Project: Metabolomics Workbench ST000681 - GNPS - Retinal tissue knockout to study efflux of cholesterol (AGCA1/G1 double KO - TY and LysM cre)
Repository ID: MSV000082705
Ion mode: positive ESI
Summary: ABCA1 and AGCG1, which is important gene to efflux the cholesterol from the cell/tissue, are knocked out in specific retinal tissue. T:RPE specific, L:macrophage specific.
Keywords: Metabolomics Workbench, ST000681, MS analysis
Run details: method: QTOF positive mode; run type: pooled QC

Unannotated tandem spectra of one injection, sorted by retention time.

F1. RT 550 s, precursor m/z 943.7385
943.737: 100
917.723: 55
927.775: 34
882.760: 10
891.708: 8
856.750: 2
602.523: 2
908.768: 2
892.742: 1
600.506: 1

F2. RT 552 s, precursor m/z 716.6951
716.695: 100
369.352: 64
59.062: 59
370.355: 57
672.584: 19
688.572: 19
707.617: 11
671.574: 10
706.612: 6
367.335: 4
368.338: 3
303.232: 3
161.130: 2
304.234: 2

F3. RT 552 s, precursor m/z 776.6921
716.686: 100
747.632: 100
716.587: 25
369.352: 20
370.354: 20
688.576: 13
672.575: 11
640.630: 9
707.617: 6
747.710: 5
88.112: 4
523.465: 4
671.578: 4
681.627: 3

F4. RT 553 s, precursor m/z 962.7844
903.755: 100
855.739: 61
890.780: 20
599.499: 18
577.517: 14
573.488: 10
601.517: 9
837.737: 5
927.751: 5
575.508: 4
621.489: 3
868.753: 3
603.535: 2

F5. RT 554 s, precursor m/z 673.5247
636.667: 100
367.336: 39
618.656: 33
268.300: 28
638.616: 15
368.392: 10
369.349: 5
370.357: 5
286.311: 4
371.359: 3
358.335: 2

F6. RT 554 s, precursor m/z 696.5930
680.625: 100
696.596: 26
369.352: 17
661.613: 3
311.221: 2

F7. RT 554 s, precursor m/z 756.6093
741.603: 100
756.606: 41
696.587: 18
698.624: 12
680.619: 10
355.251: 5
439.377: 3
369.352: 3

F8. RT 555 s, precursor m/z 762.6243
465.394: 100
680.623: 76
741.603: 65
463.378: 51
601.521: 51
756.611: 47
491.410: 38
573.489: 34
545.457: 34
696.589: 22
745.635: 20
519.440: 18
517.426: 18
467.410: 14

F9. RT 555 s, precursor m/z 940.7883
881.766: 100
940.797: 64
905.764: 59
895.741: 40
916.799: 37
599.506: 33
603.535: 24
577.516: 8
601.525: 8
623.501: 7
649.511: 7
863.750: 6
578.522: 4
579.523: 4

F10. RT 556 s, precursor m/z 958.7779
905.762: 100
940.793: 83
881.764: 68
680.622: 49
916.801: 29
603.534: 24
895.737: 23
301.140: 19
599.505: 17
623.504: 11
649.524: 11
577.519: 9
575.509: 7
601.517: 6

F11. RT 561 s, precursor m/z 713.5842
496.444: 100
468.412: 65
709.554: 42
495.440: 40
440.381: 37
467.410: 32
439.379: 23
370.356: 9
524.472: 9
345.239: 7
369.353: 7
674.594: 4
341.209: 4
523.473: 3

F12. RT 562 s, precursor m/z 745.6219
713.636: 100
496.445: 44
468.412: 31
745.623: 24
440.380: 19
495.439: 19
467.408: 17
439.376: 11
709.552: 6
345.240: 4
524.471: 3
59.063: 3

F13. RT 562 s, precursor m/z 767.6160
767.617: 100
713.631: 48
745.622: 20
496.444: 16
468.411: 11
495.441: 6
467.409: 5
440.380: 5
439.379: 3
685.552: 2
709.550: 2
524.481: 2
345.238: 1

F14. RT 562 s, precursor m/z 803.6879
788.679: 100
491.412: 30
493.427: 24
599.502: 20
803.682: 20
489.394: 15
771.655: 12
767.620: 10
413.265: 10
571.472: 8
601.519: 7
517.426: 6
573.487: 5
543.446: 3

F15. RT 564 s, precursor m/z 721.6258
721.625: 100
685.555: 100
317.209: 11
59.062: 11
650.680: 7
632.668: 3

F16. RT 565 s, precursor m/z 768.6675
721.625: 100
685.553: 56
721.484: 12
751.639: 9
151.074: 6
650.677: 4
191.106: 3
317.211: 3

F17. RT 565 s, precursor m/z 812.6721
812.668: 100
768.636: 43
721.626: 21
197.080: 19
795.629: 17
685.554: 11
467.410: 11
751.646: 5
184.072: 4
721.494: 3
539.415: 3
575.503: 2
623.503: 2
573.489: 2

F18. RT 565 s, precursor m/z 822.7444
812.665: 100
822.739: 40
795.632: 14
768.645: 9
467.410: 9
197.080: 8
721.624: 5
102.127: 4
539.409: 3
575.506: 3
685.559: 3
623.501: 2
184.072: 2

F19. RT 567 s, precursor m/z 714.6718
439.379: 100
712.647: 87
495.442: 68
467.411: 44
523.472: 32
551.505: 30
441.384: 17
440.380: 17
497.446: 13
411.348: 10
496.443: 8
469.416: 8
553.509: 7
468.410: 6

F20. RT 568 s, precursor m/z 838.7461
819.648: 100
814.692: 26
565.481: 7
519.440: 4
517.423: 4
599.502: 4
493.423: 4
597.487: 4
797.666: 3
551.501: 3
821.685: 2

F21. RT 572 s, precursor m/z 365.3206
132.138: 100
365.319: 79
130.157: 61
157.103: 17
149.027: 8
183.115: 8
225.170: 7
211.153: 7
88.111: 5
129.059: 5
205.084: 4
197.129: 4
131.086: 3
225.154: 3

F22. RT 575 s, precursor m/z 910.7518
910.757: 100
840.709: 68
599.505: 33
601.520: 30
893.727: 15
519.439: 12
521.454: 12
623.498: 10
575.502: 8
823.684: 7
543.442: 5
573.486: 4
597.489: 3
545.458: 3

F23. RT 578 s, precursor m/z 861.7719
821.666: 100
831.720: 97
550.491: 66
549.488: 35
828.708: 33
844.710: 23
576.504: 10
831.643: 7
578.525: 6
575.502: 5
88.112: 5
602.525: 3
574.497: 3
588.471: 3

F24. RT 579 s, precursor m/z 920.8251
907.772: 100
920.820: 70
897.699: 62
603.534: 45
885.796: 26
605.548: 20
601.518: 19
907.674: 12
822.666: 10
903.805: 9
871.682: 4
621.541: 3
620.533: 2
867.789: 2

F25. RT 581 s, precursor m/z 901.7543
892.738: 100
901.766: 65
597.490: 23
875.718: 15
595.474: 15
619.530: 8
599.508: 8
573.487: 6
593.513: 6
571.472: 4
577.518: 4
597.779: 3
59.063: 3

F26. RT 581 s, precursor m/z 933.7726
901.760: 100
892.733: 85
900.764: 47
900.698: 20
59.062: 19
597.488: 17
875.710: 12
619.528: 9
595.473: 8
902.236: 8
599.501: 6
848.677: 6
597.780: 5
593.523: 3

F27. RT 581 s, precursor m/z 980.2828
933.798: 100
892.739: 19
901.761: 19
900.722: 13
980.285: 10
848.685: 6
933.681: 5
900.797: 3
597.491: 3
595.469: 3
901.808: 2
902.249: 2

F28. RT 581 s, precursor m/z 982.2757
933.805: 100
892.736: 20
980.287: 13
901.768: 12
900.732: 12
982.288: 10
901.719: 5
900.788: 4
980.602: 4
897.720: 3
429.095: 3
848.703: 3
933.630: 3
848.669: 3

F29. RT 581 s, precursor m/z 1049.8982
933.793: 100
1049.901: 73
982.285: 24
184.073: 19
980.289: 17
901.764: 17
892.729: 17
897.699: 9
982.648: 7
982.695: 5
900.731: 5
900.696: 4
982.832: 4
901.664: 4

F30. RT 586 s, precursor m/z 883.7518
873.700: 100
883.752: 98
880.745: 40
59.062: 10
863.717: 4
798.668: 4
559.469: 3
561.489: 2
595.482: 2

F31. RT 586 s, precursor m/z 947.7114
942.760: 100
947.718: 83
923.717: 33
623.502: 17
621.491: 9
597.490: 8
925.741: 6
927.786: 6
645.492: 2

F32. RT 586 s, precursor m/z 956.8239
947.722: 100
942.758: 59
923.711: 14
623.504: 7
874.701: 6
927.785: 4
956.835: 4
621.490: 4
597.485: 3
912.814: 2

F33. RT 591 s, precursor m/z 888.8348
601.520: 100
835.693: 67
88.113: 63
830.725: 40
823.681: 39
575.503: 38
603.536: 28
871.740: 12
573.489: 11
577.517: 9
589.482: 7
535.474: 4
591.500: 3
813.701: 3

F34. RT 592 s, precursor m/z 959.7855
597.489: 100
599.504: 93
959.795: 72
894.754: 37
877.731: 36
595.473: 23
601.513: 16
573.487: 13
899.678: 8
859.723: 6
337.273: 6
874.698: 5
623.504: 5
547.470: 4

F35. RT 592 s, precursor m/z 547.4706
547.468: 100
135.118: 4
59.065: 3
55.057: 3
123.119: 3
121.101: 2
95.090: 2
67.054: 2
81.070: 1

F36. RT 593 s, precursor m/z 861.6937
861.702: 100
859.752: 69
856.737: 17
561.487: 3
559.474: 3
59.063: 3
599.503: 3
849.693: 3
839.714: 2
597.488: 1

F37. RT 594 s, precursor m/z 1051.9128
1051.917: 100
968.771: 99
994.784: 65
915.801: 38
623.503: 21
184.072: 19
649.525: 10
900.717: 8
915.692: 8
647.502: 7
906.749: 6
673.521: 5
951.750: 4
977.766: 3

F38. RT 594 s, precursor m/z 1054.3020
1051.916: 100
1054.305: 51
968.772: 47
994.784: 34
915.814: 19
184.073: 18
623.509: 10
900.709: 8
355.069: 5
915.682: 3
906.761: 3
647.499: 3
649.513: 3
503.101: 3

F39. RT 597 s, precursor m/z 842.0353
827.710: 100
806.724: 85
509.459: 23
547.476: 23
561.490: 19
507.443: 12
533.456: 11
549.488: 9
575.502: 8
535.471: 7
599.511: 7
521.455: 6
563.506: 6
589.520: 5

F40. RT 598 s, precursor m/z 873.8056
575.501: 100
573.489: 83
599.503: 69
856.744: 61
576.502: 53
597.489: 37
601.515: 34
574.492: 33
600.504: 32
577.511: 29
602.516: 25
578.514: 21
571.474: 14
853.735: 12

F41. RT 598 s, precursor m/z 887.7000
875.714: 100
880.738: 79
863.696: 19
197.081: 18
870.740: 6
59.063: 4
845.681: 2

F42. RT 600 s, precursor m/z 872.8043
855.734: 100
575.496: 85
577.510: 73
599.495: 69
576.505: 65
574.491: 63
598.492: 55
573.486: 37
601.510: 35
600.508: 25
837.725: 17
597.488: 16
818.727: 15
572.477: 13

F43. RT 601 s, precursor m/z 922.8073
576.507: 100
577.509: 89
575.503: 89
905.752: 80
625.515: 59
920.771: 45
601.514: 42
623.500: 39
599.504: 37
649.511: 34
624.506: 26
600.506: 23
648.505: 22
647.502: 22

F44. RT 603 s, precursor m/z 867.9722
844.742: 100
523.473: 82
571.471: 42
577.519: 35
599.502: 23
827.717: 14
549.486: 14
545.456: 14
575.503: 11
551.505: 10
547.472: 10
313.271: 8
573.489: 7
285.243: 5

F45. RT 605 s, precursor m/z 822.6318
549.478: 100
577.509: 92
548.475: 87
524.474: 82
525.477: 77
523.465: 75
576.506: 71
522.459: 57
551.494: 40
550.490: 35
547.472: 29
605.542: 27
521.454: 25
575.503: 21

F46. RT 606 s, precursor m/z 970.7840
970.792: 100
913.788: 76
908.772: 25
625.520: 10
623.503: 8
864.721: 6
953.768: 3
563.508: 3
649.523: 3
651.540: 3
896.747: 2
858.765: 2
697.521: 2
597.486: 2

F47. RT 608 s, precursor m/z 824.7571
782.725: 100
509.458: 66
537.487: 47
523.472: 45
824.753: 30
495.443: 12
547.476: 12
565.519: 11
551.502: 9
782.570: 9
481.425: 5
550.478: 3
526.489: 3
184.074: 2

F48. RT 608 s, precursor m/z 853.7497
549.488: 100
573.488: 78
575.504: 73
547.473: 59
601.520: 58
551.506: 14
829.722: 7
577.516: 6
603.529: 5
263.237: 4
846.757: 3
313.274: 3
237.221: 3
811.729: 3

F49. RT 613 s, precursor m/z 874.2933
576.506: 100
577.511: 86
600.507: 86
601.511: 78
857.753: 70
575.500: 70
578.522: 48
574.492: 41
579.526: 37
599.505: 34
856.752: 18
602.524: 17
573.488: 17
855.748: 16

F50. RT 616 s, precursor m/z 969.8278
939.816: 100
88.113: 13
936.804: 12
919.846: 5
854.738: 4
865.732: 3
919.714: 3

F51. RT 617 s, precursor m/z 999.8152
969.860: 100
982.871: 91
999.821: 43
939.812: 42
969.739: 16
982.763: 11
936.803: 4
982.690: 3
652.537: 2
577.531: 2
654.563: 2

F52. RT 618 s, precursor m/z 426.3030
101.061: 100
426.305: 71
409.287: 56
87.046: 31
131.066: 22
217.138: 21
59.050: 18
409.306: 15
88.113: 15
409.239: 10
102.133: 10
159.104: 9
409.263: 7
129.095: 3

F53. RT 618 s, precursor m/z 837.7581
523.474: 100
796.742: 82
551.506: 45
495.441: 20
579.532: 16
538.492: 11
564.509: 11
537.487: 7
578.522: 7
563.507: 5
577.518: 3
688.611: 3
550.489: 2

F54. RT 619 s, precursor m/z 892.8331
886.791: 100
589.523: 52
892.833: 52
599.506: 31
587.506: 23
601.519: 18
880.742: 18
869.759: 15
88.114: 14
591.534: 13
868.855: 9
613.521: 5
577.519: 3
603.537: 3

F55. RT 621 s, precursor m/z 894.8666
879.745: 100
889.796: 39
894.861: 17
264.267: 2
597.485: 2
623.501: 2

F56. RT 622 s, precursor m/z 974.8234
944.867: 100
955.761: 92
974.825: 62
965.832: 23
965.733: 8
880.751: 7
629.552: 4
601.516: 3
957.800: 3
653.542: 3
575.495: 2
956.374: 2
627.540: 2
956.745: 2

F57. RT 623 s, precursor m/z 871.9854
857.764: 100
577.521: 45
601.518: 32
575.505: 28
839.750: 6
527.485: 2
369.350: 2
313.275: 2

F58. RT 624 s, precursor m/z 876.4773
577.512: 100
603.526: 77
602.523: 66
576.507: 65
578.522: 60
579.525: 58
575.504: 43
601.520: 38
859.770: 28
605.543: 9
604.540: 8
841.760: 5
263.237: 4
874.003: 4

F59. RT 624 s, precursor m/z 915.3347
915.337: 100
611.881: 36
601.520: 36
610.874: 33
603.535: 27
612.887: 22
613.892: 8
599.505: 7
883.779: 4
627.537: 4
609.868: 3
59.063: 3
577.521: 3
575.506: 2

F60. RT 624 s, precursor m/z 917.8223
613.892: 100
612.887: 29
614.899: 16
915.341: 16
917.820: 14
611.883: 13
610.876: 10
915.824: 3

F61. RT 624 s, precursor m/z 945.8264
613.894: 100
918.359: 35
88.113: 17
612.888: 15
614.899: 12
917.772: 3
89.115: 2

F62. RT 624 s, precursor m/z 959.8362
945.866: 100
613.888: 35
102.128: 33
918.356: 20
945.745: 5
103.131: 4
88.111: 4
945.700: 4
612.885: 3
614.896: 3
103.086: 2

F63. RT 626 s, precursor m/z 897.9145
883.776: 100
836.771: 11
563.500: 10
601.518: 7
577.520: 6
537.490: 5
599.506: 5
865.769: 3
883.687: 3
627.536: 3

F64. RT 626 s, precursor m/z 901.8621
602.521: 100
884.778: 84
604.536: 83
601.517: 74
603.533: 62
600.506: 51
628.538: 35
599.503: 35
578.522: 29
606.551: 22
577.519: 20
627.535: 19
866.770: 18
605.553: 13

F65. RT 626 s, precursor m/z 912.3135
905.759: 100
894.863: 14
591.535: 10
912.315: 7
625.519: 5
623.501: 3
895.776: 3
613.518: 2
614.623: 2

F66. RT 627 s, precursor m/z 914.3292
912.804: 100
914.329: 84
905.758: 68
894.867: 39
591.536: 36
610.870: 22
609.865: 22
896.874: 19
611.877: 18
615.534: 17
617.547: 14
601.519: 13
912.313: 12
614.622: 10

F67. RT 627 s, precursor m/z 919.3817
614.895: 100
914.818: 82
613.891: 59
914.331: 43
912.800: 27
610.874: 18
905.755: 17
615.533: 17
896.869: 16
609.866: 15
617.548: 14
611.876: 13
612.883: 12
601.520: 10

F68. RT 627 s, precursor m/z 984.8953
941.830: 100
984.896: 30
919.348: 19
102.128: 10
614.898: 9
613.890: 5
919.772: 4

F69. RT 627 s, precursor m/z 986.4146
941.830: 100
984.892: 40
919.355: 15
614.891: 6
613.890: 4
919.775: 3

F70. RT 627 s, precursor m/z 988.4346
941.825: 100
984.891: 43
919.356: 14
986.871: 14
988.434: 6
919.775: 5
986.918: 5
906.771: 5
984.811: 5
614.890: 3
984.758: 3
985.894: 2
986.698: 2
986.450: 2

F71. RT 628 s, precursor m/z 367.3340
88.113: 100
367.338: 36
89.116: 36
159.116: 6
161.133: 4
147.116: 3
145.102: 3
255.215: 3
133.101: 2
135.116: 2
213.166: 2

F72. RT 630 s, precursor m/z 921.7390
867.747: 100
88.113: 87
862.788: 18
89.116: 12
577.520: 8
589.519: 6
563.505: 6
89.071: 4
551.502: 4
575.504: 4
918.914: 4
565.520: 4
603.533: 3
578.523: 3

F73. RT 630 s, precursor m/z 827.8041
551.504: 100
523.473: 13
579.536: 11
824.774: 10
553.509: 10
554.511: 8
552.504: 5
239.237: 2

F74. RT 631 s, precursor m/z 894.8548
891.816: 100
894.847: 48
888.806: 33
88.112: 13
591.529: 11
589.524: 8
601.518: 7
577.520: 6
592.529: 3
603.527: 3
578.518: 2
551.497: 2

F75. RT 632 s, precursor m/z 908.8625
893.775: 100
894.830: 88
891.813: 82
888.804: 34
908.861: 17
626.521: 16
591.539: 7
604.540: 7
625.517: 6
577.519: 6
589.518: 6
601.517: 5
603.537: 5
905.885: 5

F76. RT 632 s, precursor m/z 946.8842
946.879: 100
931.776: 33
88.112: 17
926.819: 6
605.552: 3
627.530: 2
625.514: 2
909.792: 1

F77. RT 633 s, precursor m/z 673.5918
551.502: 100
369.354: 53
673.587: 49
371.357: 23
239.236: 2
161.133: 2
175.151: 2

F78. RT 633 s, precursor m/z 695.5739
695.574: 100
551.503: 45
673.586: 42
369.352: 30
580.539: 16
371.358: 9
327.230: 5
243.209: 2
385.315: 1
305.252: 1
521.439: 1
397.310: 1
287.275: 1
371.303: 1

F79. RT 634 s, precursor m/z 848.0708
695.573: 100
551.504: 26
673.590: 19
580.539: 15
369.352: 12
575.506: 8
327.231: 6
371.359: 4
549.489: 3

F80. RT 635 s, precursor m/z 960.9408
577.519: 100
603.535: 80
102.128: 29
575.503: 24
579.533: 22
605.548: 5
265.252: 4
239.236: 2

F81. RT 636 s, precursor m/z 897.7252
369.353: 100
259.241: 9
243.211: 9
161.132: 8
147.116: 8
287.275: 7
175.148: 6
257.227: 5
215.179: 5
273.257: 5
233.227: 4
203.179: 4
247.243: 4
135.117: 4

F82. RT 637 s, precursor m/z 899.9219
897.751: 100
369.351: 51
897.887: 32
601.522: 5
599.510: 4
600.512: 4
602.527: 4
264.270: 3

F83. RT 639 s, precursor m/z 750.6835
649.590: 100
369.352: 26
750.677: 14
102.091: 7
361.313: 6
664.459: 4
373.305: 3
102.128: 3
664.594: 2
88.115: 2

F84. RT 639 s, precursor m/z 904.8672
605.544: 100
604.540: 82
603.531: 64
607.560: 42
602.524: 38
606.555: 32
887.801: 19
838.792: 15
631.563: 12
601.521: 11
575.505: 9
565.522: 8
579.534: 6
630.555: 6

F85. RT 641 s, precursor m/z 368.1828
88.113: 100
89.116: 54
351.236: 44
203.180: 19
101.065: 10
101.058: 9
159.097: 7
203.150: 7
90.118: 7
147.115: 6
217.142: 6
368.187: 6
203.120: 6
323.313: 5

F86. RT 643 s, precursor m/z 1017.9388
1017.938: 100
869.761: 96
369.351: 50

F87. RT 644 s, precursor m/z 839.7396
561.522: 100
834.791: 73
537.523: 70
839.748: 57
575.503: 21
369.352: 20
563.539: 14
535.510: 11
834.599: 9
817.765: 8
589.559: 7
566.521: 4
551.505: 3
552.512: 3

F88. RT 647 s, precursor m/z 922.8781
919.847: 100
883.768: 62
922.870: 58
88.112: 7
605.545: 4
620.574: 3
59.062: 3
577.518: 3

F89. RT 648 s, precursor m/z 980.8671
954.852: 100
980.872: 97
633.581: 26
936.811: 25
653.556: 9
659.600: 8
937.825: 8
681.589: 6
679.573: 6
963.844: 6
655.570: 5
625.524: 5
627.534: 4
605.552: 4

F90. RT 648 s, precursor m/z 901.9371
605.552: 100
369.353: 89
718.649: 32
602.524: 17
397.384: 10
604.543: 9
601.525: 9
603.539: 6
884.785: 4
161.132: 2

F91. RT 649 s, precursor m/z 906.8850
605.547: 100
607.560: 82
606.555: 55
604.540: 45
603.538: 34
577.520: 22
633.581: 20
609.575: 11
608.572: 10
889.817: 7
632.572: 5
631.569: 5
579.529: 4
578.524: 3
